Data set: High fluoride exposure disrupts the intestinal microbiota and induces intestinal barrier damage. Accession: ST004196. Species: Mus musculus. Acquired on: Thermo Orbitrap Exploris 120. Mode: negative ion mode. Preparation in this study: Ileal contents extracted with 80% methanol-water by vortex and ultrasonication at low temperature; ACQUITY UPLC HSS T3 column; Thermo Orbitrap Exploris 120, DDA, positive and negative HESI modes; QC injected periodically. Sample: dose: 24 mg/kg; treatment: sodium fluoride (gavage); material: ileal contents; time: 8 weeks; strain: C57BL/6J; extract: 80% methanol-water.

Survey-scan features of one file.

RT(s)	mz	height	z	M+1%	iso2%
307	628.4330	1.2e6	2	76	-
307	211.1335	1.2e6	-	-	-
307	471.8123	1.1e6	-	-	-
307	225.0611	7.0e5	-	-	-
307	911.6135	6.4e5	2	77	-
307	539.2985	5.3e5	-	-	-
307	117.9284	4.1e6	-	-	-
308	667.4565	3.7e6	2	80	-
308	705.5296	3.2e6	1	55	12
308	465.3217	2.9e6	1	30	-
308	507.2891	7.6e5	-	-	-
308	703.5139	2.2e6	1	49	-
308	485.1474	1.3e6	1	33	-
308	565.2476	9.1e5	1	32	-
308	777.5141	7.6e5	-	-	-
308	500.2031	5.5e5	-	-	-
308	511.3268	5.1e5	-	-	-
308	781.5221	5.1e5	1	62	-
308	492.7625	7.5e5	2	48	-
309	427.2611	4.2e6	1	26	31
309	459.2717	1.4e6	1	31	-
309	407.1889	1.0e6	1	25	-
309	591.1355	9.7e5	1	52	-
309	87.0649	8.0e5	-	-	-
309	539.2143	7.8e5	-	-	-
309	625.3945	6.5e5	1	44	-
309	401.2185	6.1e5	-	-	-
309	645.4935	3.0e6	1	45	10
309	509.2206	1.9e6	1	34	-
309	499.1999	1.7e6	-	-	-
309	511.2724	8.6e5	-	-	-
309	745.4184	6.3e5	-	-	-
309	723.3196	2.5e6	1	44	-
309	421.2950	1.6e6	1	29	-
309	813.5881	1.0e6	1	66	-
309	457.2949	7.0e5	1	35	-
309	480.2781	1.7e6	-	-	-
309	855.5964	1.5e6	1	56	61
309	575.2853	9.4e5	1	31	-
310	861.5873	2.9e6	1	70	-
310	797.5562	2.7e6	1	49	-
310	389.2686	1.9e6	1	30	-
310	524.2319	1.4e6	-	-	-
310	481.2802	9.7e5	-	-	-
310	877.5796	6.0e5	1	48	-
310	871.5923	5.9e5	1	57	-
310	91.0035	3.8e6	-	-	-
310	489.1942	3.1e6	1	36	-
310	563.2308	2.5e6	1	44	12
310	405.2639	2.5e6	1	22	-
310	509.3111	9.5e5	1	33	-
310	795.5407	7.3e5	-	-	-
310	853.5800	6.5e5	1	54	-
310	499.2832	6.2e5	-	-	-
310	493.3162	1.5e6	1	31	-
310	307.1908	6.3e5	-	-	-
310	491.7545	5.2e5	-	-	-
311	280.6215	5.6e5	-	-	-
311	117.9284	3.8e6	-	-	-
311	426.3216	2.5e6	1	27	-
311	345.1829	1.0e6	1	19	33
311	526.2469	9.1e5	-	-	-
311	227.1073	5.5e5	-	-	-
311	409.1316	5.2e5	-	-	-
311	647.3787	3.0e6	1	40	-
311	560.2313	2.0e6	1	44	-
311	473.3268	1.9e6	1	32	-
311	445.2952	5.8e5	1	32	-
311	411.3330	9.3e5	-	-	-
311	424.2460	5.0e5	-	-	-
312	91.0035	3.8e6	-	-	-
312	487.3421	2.8e6	1	33	-
312	345.2095	1.5e6	1	22	-
312	495.3322	1.2e6	1	35	-
312	527.3049	5.7e5	-	-	-
312	325.2014	1.0e6	-	-	-
312	501.3205	9.8e5	1	34	-
312	554.3476	8.3e5	-	-	-
313	629.3325	2.3e6	1	43	-
313	485.3249	2.3e6	1	36	-
313	321.2065	1.9e6	1	20	-
313	585.2153	1.0e6	1	32	-
313	458.2903	9.1e5	1	40	-
313	374.2176	7.7e5	-	-	-
313	599.2308	7.7e5	1	46	-
313	374.2459	1.3e6	1	27	24
313	456.2050	7.9e5	1	37	-
313	505.3166	6.1e5	1	30	-
313	192.9285	6.0e5	-	-	-
313	626.3325	5.3e5	1	52	-
313	449.2536	9.7e5	1	32	-
313	479.3374	6.5e5	1	33	-
313	570.3039	6.4e5	1	31	-
314	779.5455	1.5e6	1	62	-
314	619.3480	1.2e6	1	31	-
314	281.2479	8.1e5	1	20	-
314	429.1578	7.2e5	1	35	-
314	357.2061	5.9e5	-	-	-
314	653.3895	1.5e6	1	44	13
314	489.1942	1.1e6	1	38	-
